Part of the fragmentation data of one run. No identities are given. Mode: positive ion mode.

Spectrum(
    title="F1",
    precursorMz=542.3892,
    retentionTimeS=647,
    mzs=[199.131, 507.314, 177.110, 199.155, 89.061, 375.246, 199.159, 177.119, 396.211, 485.182],
    intensities=[999, 222, 65, 58, 52, 47, 43, 39, 30, 30]
)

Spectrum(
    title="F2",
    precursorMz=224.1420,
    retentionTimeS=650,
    mzs=[91.054, 165.057, 93.069, 121.066, 93.076, 119.051, 84.961, 166.060, 118.044, 156.974],
    intensities=[999, 809, 506, 364, 270, 161, 120, 120, 116, 107]
)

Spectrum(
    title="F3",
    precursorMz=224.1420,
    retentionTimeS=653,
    mzs=[165.056, 91.054, 93.071, 121.063, 165.090, 166.060, 77.039, 109.066, 155.067, 163.034],
    intensities=[999, 839, 480, 255, 192, 112, 108, 69, 69, 69]
)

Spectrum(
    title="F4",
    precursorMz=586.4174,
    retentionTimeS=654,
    mzs=[199.131, 200.124, 343.826, 375.238, 527.835, 424.980, 463.291, 324.257, 277.928, 542.921],
    intensities=[999, 143, 104, 97, 94, 90, 90, 87, 81, 81]
)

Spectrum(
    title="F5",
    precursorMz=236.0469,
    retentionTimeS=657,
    mzs=[125.003, 193.028, 176.985, 105.071, 106.992, 131.004, 190.086, 194.995, 135.079, 113.962],
    intensities=[999, 469, 462, 386, 331, 276, 262, 262, 248, 227]
)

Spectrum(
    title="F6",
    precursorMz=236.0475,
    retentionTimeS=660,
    mzs=[176.986, 125.005, 150.968, 179.069, 106.993, 135.946, 158.968, 206.936, 152.011, 175.020],
    intensities=[999, 484, 287, 260, 205, 205, 192, 192, 187, 187]
)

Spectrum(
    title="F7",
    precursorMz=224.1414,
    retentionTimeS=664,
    mzs=[91.056, 165.056, 93.070, 121.064, 103.055, 166.057, 94.072, 122.064, 93.080, 222.117],
    intensities=[999, 864, 824, 550, 280, 277, 169, 135, 129, 117]
)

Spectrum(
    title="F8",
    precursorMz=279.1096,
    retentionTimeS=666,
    mzs=[176.984, 149.025, 219.059, 201.046, 135.945, 153.957, 158.980, 179.000, 136.951, 205.016],
    intensities=[999, 935, 725, 461, 440, 417, 352, 329, 298, 278]
)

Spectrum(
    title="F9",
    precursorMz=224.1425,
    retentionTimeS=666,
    mzs=[165.053, 91.055, 93.070, 119.048, 121.063, 103.055, 119.057, 94.076, 79.054, 121.087],
    intensities=[999, 417, 393, 209, 205, 169, 147, 105, 99, 75]
)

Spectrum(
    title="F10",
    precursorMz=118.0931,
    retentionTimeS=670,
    mzs=[105.040, 102.946, 113.965, 102.957, 76.928, 105.051],
    intensities=[999, 787, 727, 696, 636, 454]
)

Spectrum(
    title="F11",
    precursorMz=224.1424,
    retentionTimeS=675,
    mzs=[165.054, 121.065, 93.069, 91.054, 119.049, 155.975, 166.058, 93.083, 103.054, 107.110],
    intensities=[999, 915, 612, 441, 247, 235, 206, 138, 133, 105]
)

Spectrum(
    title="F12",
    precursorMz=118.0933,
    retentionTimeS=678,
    mzs=[105.037, 108.040, 113.962, 111.980, 76.936, 99.948, 90.970, 89.037, 92.995],
    intensities=[999, 920, 789, 710, 500, 500, 421, 289, 237]
)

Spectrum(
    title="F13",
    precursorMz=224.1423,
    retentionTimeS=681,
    mzs=[165.054, 93.068, 91.053, 121.063, 94.075, 91.063, 119.049, 122.068, 149.022, 163.073],
    intensities=[999, 520, 472, 303, 160, 156, 147, 137, 129, 120]
)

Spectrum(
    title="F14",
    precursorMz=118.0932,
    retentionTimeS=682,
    mzs=[105.039, 95.941, 105.052, 92.999, 108.031, 111.967, 106.939, 111.987, 74.947, 103.996],
    intensities=[999, 656, 531, 515, 500, 500, 437, 375, 343, 297]
)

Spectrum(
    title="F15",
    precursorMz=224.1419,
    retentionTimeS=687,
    mzs=[165.056, 93.072, 121.065, 91.054, 77.037, 91.064, 149.023, 163.040, 103.072, 102.946],
    intensities=[999, 523, 427, 396, 150, 117, 113, 87, 82, 80]
)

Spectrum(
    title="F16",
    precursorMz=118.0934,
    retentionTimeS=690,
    mzs=[114.047, 114.978],
    intensities=[999, 519]
)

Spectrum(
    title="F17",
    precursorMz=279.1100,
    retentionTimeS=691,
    mzs=[176.983, 149.023, 153.957, 219.059, 158.973, 177.000, 132.998, 135.942, 165.994, 238.044],
    intensities=[999, 840, 580, 567, 398, 317, 260, 223, 216, 186]
)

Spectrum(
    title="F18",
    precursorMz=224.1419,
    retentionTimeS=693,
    mzs=[165.056, 121.066, 93.068, 91.054, 119.051, 149.024, 79.057, 166.057, 128.988, 114.958],
    intensities=[999, 490, 487, 466, 117, 93, 87, 85, 61, 58]
)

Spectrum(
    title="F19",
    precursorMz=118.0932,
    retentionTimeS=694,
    mzs=[105.039, 96.038, 108.045, 94.013, 95.022, 103.054, 111.985, 104.980, 91.897],
    intensities=[999, 537, 522, 492, 373, 343, 343, 313, 149]
)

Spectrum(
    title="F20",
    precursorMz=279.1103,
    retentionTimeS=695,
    mzs=[219.056, 176.984, 149.022, 136.951, 130.979, 194.996, 177.979, 178.978, 183.033, 153.955],
    intensities=[999, 982, 628, 578, 434, 363, 350, 346, 346, 329]
)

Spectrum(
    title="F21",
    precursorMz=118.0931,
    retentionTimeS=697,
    mzs=[113.960, 113.024, 102.951, 99.948, 110.021, 115.963, 111.027, 85.017, 111.987, 110.114],
    intensities=[999, 779, 731, 682, 633, 487, 317, 292, 292, 268]
)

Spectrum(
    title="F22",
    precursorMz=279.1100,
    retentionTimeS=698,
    mzs=[149.020, 176.981, 219.053, 201.046, 153.954, 177.989, 219.065, 135.942, 203.000, 219.069],
    intensities=[999, 872, 495, 472, 432, 381, 341, 293, 289, 242]
)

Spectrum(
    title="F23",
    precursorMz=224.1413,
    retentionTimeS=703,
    mzs=[91.056, 165.056, 93.070, 121.065, 79.055, 178.124, 165.074, 103.054, 95.052, 87.042],
    intensities=[999, 947, 681, 386, 288, 219, 135, 116, 91, 84]
)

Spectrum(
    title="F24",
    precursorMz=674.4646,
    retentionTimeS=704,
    mzs=[185.097, 186.104, 230.093, 229.091, 230.104, 187.095, 178.126, 617.870, 508.027, 435.701],
    intensities=[999, 174, 98, 94, 69, 49, 35, 29, 28, 26]
)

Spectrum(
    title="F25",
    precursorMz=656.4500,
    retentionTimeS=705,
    mzs=[612.421, 614.424, 613.427, 185.099, 612.479, 411.218, 517.323, 613.448, 361.208, 613.403],
    intensities=[999, 142, 133, 115, 115, 113, 92, 91, 84, 75]
)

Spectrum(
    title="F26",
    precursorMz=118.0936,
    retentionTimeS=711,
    mzs=[105.037, 108.915, 113.965, 111.984, 109.139],
    intensities=[999, 788, 366, 211, 155]
)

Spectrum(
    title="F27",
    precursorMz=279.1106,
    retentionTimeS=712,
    mzs=[149.024, 153.958, 176.983, 178.997, 179.001, 177.991, 178.992, 219.062, 238.050, 183.036],
    intensities=[999, 849, 663, 663, 513, 459, 417, 406, 406, 379]
)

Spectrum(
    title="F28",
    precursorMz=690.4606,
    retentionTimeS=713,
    mzs=[201.094, 183.082, 202.097, 628.415, 246.096, 647.423, 646.432, 246.083, 118.087, 183.095],
    intensities=[999, 171, 134, 89, 56, 54, 40, 37, 37, 36]
)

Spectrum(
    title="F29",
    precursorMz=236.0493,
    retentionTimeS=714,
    mzs=[176.984, 125.003, 153.959, 165.033, 188.922, 131.051, 158.051, 135.940, 131.991, 225.889],
    intensities=[999, 560, 379, 363, 348, 318, 295, 280, 250, 250]
)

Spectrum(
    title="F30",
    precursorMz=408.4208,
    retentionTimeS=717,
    mzs=[360.843, 249.899, 347.818, 384.838, 325.950, 128.112, 300.060, 376.836, 121.071, 153.131],
    intensities=[999, 854, 790, 757, 709, 644, 612, 596, 580, 580]
)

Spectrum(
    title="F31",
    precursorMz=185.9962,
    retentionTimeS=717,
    mzs=[148.964, 115.964, 116.972, 132.965, 150.956, 134.963, 181.975, 114.956, 119.961, 133.978],
    intensities=[999, 702, 554, 540, 333, 230, 225, 216, 185, 166]
)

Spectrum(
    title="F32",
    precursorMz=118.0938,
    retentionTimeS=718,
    mzs=[118.096, 113.965, 105.040, 99.957, 115.027, 114.042, 106.087, 105.849],
    intensities=[999, 779, 363, 324, 272, 260, 169, 156]
)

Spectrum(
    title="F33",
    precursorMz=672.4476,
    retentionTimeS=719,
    mzs=[628.415, 610.400, 629.421, 118.085, 611.401, 143.028, 319.110, 173.097, 470.247, 630.421],
    intensities=[999, 304, 211, 208, 132, 119, 68, 67, 57, 53]
)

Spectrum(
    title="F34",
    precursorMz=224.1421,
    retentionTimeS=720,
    mzs=[165.056, 91.054, 93.068, 121.063, 149.021, 177.956, 165.071, 121.075, 222.111, 92.065],
    intensities=[999, 726, 693, 470, 185, 182, 159, 153, 135, 132]
)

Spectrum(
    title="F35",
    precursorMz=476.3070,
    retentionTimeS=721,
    mzs=[335.258, 336.271, 336.262, 304.260, 81.068, 115.078, 229.031, 119.098, 434.807, 339.824],
    intensities=[999, 282, 239, 149, 144, 100, 100, 98, 95, 90]
)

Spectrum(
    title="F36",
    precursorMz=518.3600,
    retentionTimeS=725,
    mzs=[335.253, 335.271, 261.222, 107.083, 415.222, 423.712, 203.046, 351.941, 491.335, 438.828],
    intensities=[999, 927, 353, 318, 282, 220, 200, 195, 190, 174]
)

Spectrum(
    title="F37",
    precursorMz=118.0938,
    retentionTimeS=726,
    mzs=[105.038, 114.059, 96.092, 114.981, 106.942, 115.965, 71.932, 98.894, 91.991, 97.082],
    intensities=[999, 538, 492, 415, 400, 353, 277, 246, 231, 184]
)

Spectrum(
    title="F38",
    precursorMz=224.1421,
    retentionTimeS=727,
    mzs=[165.054, 91.054, 93.069, 165.072, 166.061, 119.052, 84.959, 92.058, 214.994, 79.057],
    intensities=[999, 856, 794, 498, 432, 304, 289, 212, 190, 179]
)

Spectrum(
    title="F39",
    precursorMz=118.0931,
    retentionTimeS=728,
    mzs=[114.047, 116.012, 105.040, 99.045, 90.903, 94.949, 90.913],
    intensities=[999, 999, 970, 913, 742, 599, 571]
)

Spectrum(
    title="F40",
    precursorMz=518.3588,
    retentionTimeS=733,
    mzs=[476.333, 335.247, 184.075, 335.257, 459.318, 470.880, 464.238, 403.792, 476.746, 179.063],
    intensities=[999, 754, 573, 514, 286, 257, 251, 245, 240, 228]
)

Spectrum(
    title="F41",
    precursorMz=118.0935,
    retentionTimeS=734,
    mzs=[118.097, 105.038, 113.962, 106.024, 106.075, 112.102, 87.904],
    intensities=[999, 470, 385, 337, 217, 168, 157]
)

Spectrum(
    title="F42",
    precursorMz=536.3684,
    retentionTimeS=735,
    mzs=[184.074, 518.325, 534.312, 184.090, 104.108, 185.072, 519.329, 125.000, 518.361, 351.268],
    intensities=[999, 677, 423, 177, 148, 87, 85, 78, 76, 60]
)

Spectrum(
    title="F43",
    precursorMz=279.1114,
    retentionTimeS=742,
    mzs=[176.983, 149.021, 219.059, 153.958, 171.033, 177.983, 177.976, 159.967, 135.944, 204.000],
    intensities=[999, 509, 306, 220, 209, 209, 203, 157, 155, 152]
)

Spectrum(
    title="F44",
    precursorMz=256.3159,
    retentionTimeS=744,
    mzs=[144.177, 251.909, 233.901, 176.977, 176.988, 133.973, 182.910, 165.983, 187.065, 132.990],
    intensities=[999, 741, 597, 294, 278, 221, 211, 196, 185, 180]
)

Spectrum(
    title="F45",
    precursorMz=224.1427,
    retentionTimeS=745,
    mzs=[165.053, 149.026, 121.064, 93.071, 91.055, 166.059, 119.048, 155.985, 163.042, 90.042],
    intensities=[999, 848, 650, 466, 424, 299, 159, 159, 142, 103]
)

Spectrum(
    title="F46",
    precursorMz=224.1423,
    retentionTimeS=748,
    mzs=[165.056, 93.070, 91.054, 149.021, 121.064, 224.141, 166.057, 103.056, 119.051, 132.956],
    intensities=[999, 941, 781, 649, 528, 482, 324, 301, 224, 207]
)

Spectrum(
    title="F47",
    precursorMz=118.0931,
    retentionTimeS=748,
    mzs=[110.018, 95.013, 105.045, 97.956, 115.961, 114.976, 102.051, 115.051],
    intensities=[999, 790, 767, 604, 581, 465, 348, 325]
)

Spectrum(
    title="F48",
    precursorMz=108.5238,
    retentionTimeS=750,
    mzs=[96.010, 88.940, 106.016, 90.941, 97.972, 99.948],
    intensities=[999, 274, 256, 168, 97, 88]
)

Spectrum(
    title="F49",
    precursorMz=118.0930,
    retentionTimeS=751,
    mzs=[105.040, 94.945, 114.044, 91.053, 84.934, 115.945, 90.105],
    intensities=[999, 346, 279, 211, 192, 192, 173]
)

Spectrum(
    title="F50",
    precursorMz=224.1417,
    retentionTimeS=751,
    mzs=[165.058, 91.054, 121.067, 93.070, 136.050, 91.062, 107.047, 119.061, 93.082, 92.060],
    intensities=[999, 808, 604, 395, 169, 150, 150, 142, 122, 106]
)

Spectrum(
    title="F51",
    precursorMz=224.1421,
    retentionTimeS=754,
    mzs=[93.069, 165.056, 91.054, 121.068, 163.041, 92.057, 155.974, 149.021, 177.964, 159.955],
    intensities=[999, 956, 496, 381, 289, 273, 256, 227, 158, 128]
)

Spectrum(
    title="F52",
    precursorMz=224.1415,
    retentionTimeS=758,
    mzs=[165.053, 91.054, 93.070, 121.067, 92.060, 132.971, 149.023, 94.072, 93.085, 217.896],
    intensities=[999, 958, 475, 185, 164, 157, 157, 151, 127, 127]
)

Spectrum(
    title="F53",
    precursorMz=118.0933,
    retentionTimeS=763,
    mzs=[106.944, 105.040, 113.962, 105.865],
    intensities=[999, 818, 787, 575]
)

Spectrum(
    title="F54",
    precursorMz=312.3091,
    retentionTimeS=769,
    mzs=[294.279, 229.088, 295.280, 230.096, 251.183, 264.268, 127.035, 170.076, 185.097, 277.269],
    intensities=[999, 448, 399, 357, 304, 290, 215, 215, 201, 198]
)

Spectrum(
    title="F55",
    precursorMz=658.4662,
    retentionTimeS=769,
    mzs=[230.097, 186.108, 127.035, 623.402, 185.101, 595.388, 658.466, 622.411, 230.121, 578.414],
    intensities=[999, 423, 280, 153, 145, 143, 108, 90, 87, 85]
)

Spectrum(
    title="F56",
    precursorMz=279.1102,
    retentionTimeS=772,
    mzs=[219.058, 149.026, 176.983, 153.957, 220.062, 128.075, 237.916, 121.030, 236.038, 173.053],
    intensities=[999, 922, 671, 374, 358, 328, 323, 287, 282, 271]
)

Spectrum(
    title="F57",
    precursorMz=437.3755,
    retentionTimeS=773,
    mzs=[178.129, 337.274, 437.379, 402.243, 199.949, 362.095, 264.875, 125.104, 233.194, 342.905],
    intensities=[999, 863, 742, 575, 530, 530, 500, 484, 484, 484]
)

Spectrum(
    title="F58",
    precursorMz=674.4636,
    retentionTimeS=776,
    mzs=[202.101, 246.091, 201.094, 594.411, 638.399, 595.417, 183.084, 612.423, 184.091, 630.428],
    intensities=[999, 916, 724, 521, 414, 293, 251, 245, 243, 227]
)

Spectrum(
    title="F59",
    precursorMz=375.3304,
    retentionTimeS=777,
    mzs=[249.165, 195.117, 157.102, 194.960, 328.870, 193.099, 375.331, 207.112, 172.117, 179.086],
    intensities=[999, 988, 694, 694, 610, 589, 578, 568, 557, 515]
)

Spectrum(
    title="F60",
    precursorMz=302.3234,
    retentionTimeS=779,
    mzs=[284.297, 254.282, 236.880, 233.895, 255.902, 284.325, 240.271, 113.059, 234.934, 149.986],
    intensities=[999, 305, 165, 150, 142, 131, 127, 125, 114, 112]
)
